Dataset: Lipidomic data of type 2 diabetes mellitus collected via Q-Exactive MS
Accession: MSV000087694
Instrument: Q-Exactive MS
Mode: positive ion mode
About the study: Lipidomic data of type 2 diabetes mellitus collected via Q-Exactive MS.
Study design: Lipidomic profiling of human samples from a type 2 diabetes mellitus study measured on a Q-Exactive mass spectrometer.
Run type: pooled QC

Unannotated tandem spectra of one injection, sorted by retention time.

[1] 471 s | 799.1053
411.047 | 26
218.021 | 4
217.018 | 100
184.073 | 14
92.022 | 3
86.097 | 4

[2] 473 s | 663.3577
470.333 | 11
469.328 | 67
415.458 | 2
355.062 | 2
352.660 | 2
218.021 | 2
217.018 | 100
184.073 | 19
92.023 | 6
86.097 | 2

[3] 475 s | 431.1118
237.083 | 78
195.036 | 99
165.091 | 3
134.979 | 9
116.968 | 100
92.024 | 6
92.019 | 3
85.065 | 3
60.082 | 9

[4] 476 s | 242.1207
242.120 | 100
214.089 | 2
201.044 | 3
196.078 | 2
181.928 | 2
181.026 | 3
140.002 | 2
116.986 | 4
106.065 | 27
98.976 | 12

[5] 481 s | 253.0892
211.031 | 3
195.036 | 47
168.984 | 18
150.956 | 3
132.963 | 8
126.937 | 5
116.968 | 42
108.927 | 28
98.985 | 3
59.061 | 100

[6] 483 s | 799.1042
411.099 | 2
411.047 | 32
219.174 | 4
217.018 | 100
184.074 | 14
92.022 | 6

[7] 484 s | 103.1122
86.061 | 5
74.097 | 46
72.082 | 7
61.029 | 100
60.082 | 15
60.053 | 5
60.045 | 23
59.050 | 5
58.066 | 24
53.003 | 28

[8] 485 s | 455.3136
455.311 | 60
430.311 | 3
414.269 | 69
413.267 | 100
325.031 | 2
301.770 | 3
301.142 | 10
283.172 | 3
111.044 | 4
92.023 | 11

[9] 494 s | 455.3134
455.308 | 58
431.472 | 3
414.271 | 54
413.266 | 100
301.141 | 14
197.956 | 3
189.017 | 3
120.932 | 3
92.024 | 4
71.086 | 4

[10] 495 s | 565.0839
372.060 | 4
371.054 | 71
329.007 | 10
310.997 | 6
268.950 | 5
195.036 | 100
133.065 | 5
118.984 | 4
116.968 | 56
89.060 | 8

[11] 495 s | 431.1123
238.087 | 2
237.083 | 79
196.039 | 2
195.036 | 78
147.904 | 2
134.979 | 7
116.968 | 100
92.024 | 8
85.065 | 4
60.082 | 2

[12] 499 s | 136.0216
136.022 | 100
121.089 | 2
116.969 | 1
94.066 | 6
92.023 | 1

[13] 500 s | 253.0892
195.036 | 53
168.984 | 21
134.979 | 3
132.963 | 10
126.937 | 6
116.968 | 45
108.927 | 32
98.985 | 3
92.021 | 4
59.061 | 100

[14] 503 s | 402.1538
402.149 | 20
375.150 | 14
374.147 | 100
241.095 | 20
212.068 | 11
200.067 | 9
173.021 | 5
92.023 | 16
83.061 | 11
70.053 | 16

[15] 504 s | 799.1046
411.046 | 32
217.018 | 100
184.073 | 28
125.000 | 2
86.097 | 5

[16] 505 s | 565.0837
371.054 | 80
329.007 | 10
310.996 | 6
268.950 | 7
195.036 | 100
184.856 | 4
133.086 | 3
118.984 | 4
116.968 | 66
89.060 | 8

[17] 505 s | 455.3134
455.311 | 75
414.270 | 53
413.266 | 100
301.141 | 12
189.016 | 5
111.044 | 3
92.022 | 7
85.102 | 4
69.071 | 4
57.071 | 3

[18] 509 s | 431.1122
408.458 | 2
267.750 | 2
238.087 | 3
237.083 | 90
195.036 | 90
152.989 | 4
134.979 | 9
116.968 | 100
90.977 | 2
60.082 | 4

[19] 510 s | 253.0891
211.031 | 2
195.036 | 48
193.003 | 4
168.984 | 22
132.963 | 8
126.937 | 5
116.968 | 38
108.927 | 28
98.985 | 4
59.061 | 100

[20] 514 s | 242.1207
242.120 | 100
219.054 | 4
201.044 | 19
181.025 | 3
158.012 | 2
140.987 | 4
116.986 | 4
106.065 | 33
98.976 | 10
98.940 | 7

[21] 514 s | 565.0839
547.335 | 3
372.057 | 3
371.054 | 71
329.007 | 9
310.996 | 6
268.949 | 7
195.036 | 100
184.856 | 4
116.968 | 58
89.060 | 8

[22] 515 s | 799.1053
411.047 | 28
217.018 | 100
184.074 | 25
86.097 | 4

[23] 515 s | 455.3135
455.312 | 60
414.269 | 57
413.266 | 100
375.343 | 2
301.140 | 13
171.006 | 3
92.021 | 2
85.102 | 4

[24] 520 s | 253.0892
195.036 | 48
168.984 | 27
150.974 | 4
150.956 | 4
132.963 | 12
126.937 | 6
116.968 | 49
108.927 | 39
98.984 | 4
59.061 | 100

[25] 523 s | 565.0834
372.059 | 4
371.054 | 68
329.007 | 9
310.997 | 6
268.949 | 7
195.036 | 100
184.856 | 4
118.984 | 4
116.968 | 55
89.060 | 6

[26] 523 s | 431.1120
237.083 | 85
236.998 | 2
195.036 | 89
134.979 | 10
116.968 | 100
85.065 | 5
60.082 | 4

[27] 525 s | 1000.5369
807.513 | 21
806.508 | 100
763.323 | 2
588.344 | 8
370.174 | 22
241.156 | 9
219.174 | 30
217.018 | 34
152.006 | 26
92.020 | 4

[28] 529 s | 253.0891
195.036 | 46
168.984 | 11
132.963 | 5
116.968 | 36
108.927 | 17
98.985 | 3
92.020 | 2
59.061 | 100

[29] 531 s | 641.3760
361.232 | 37
359.217 | 3
325.212 | 2
196.039 | 2
195.036 | 100
152.989 | 2
134.978 | 2
116.968 | 65

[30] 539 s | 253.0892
211.031 | 3
195.036 | 48
168.984 | 20
150.956 | 3
132.963 | 7
126.937 | 5
116.968 | 41
108.927 | 31
98.985 | 3
59.061 | 100
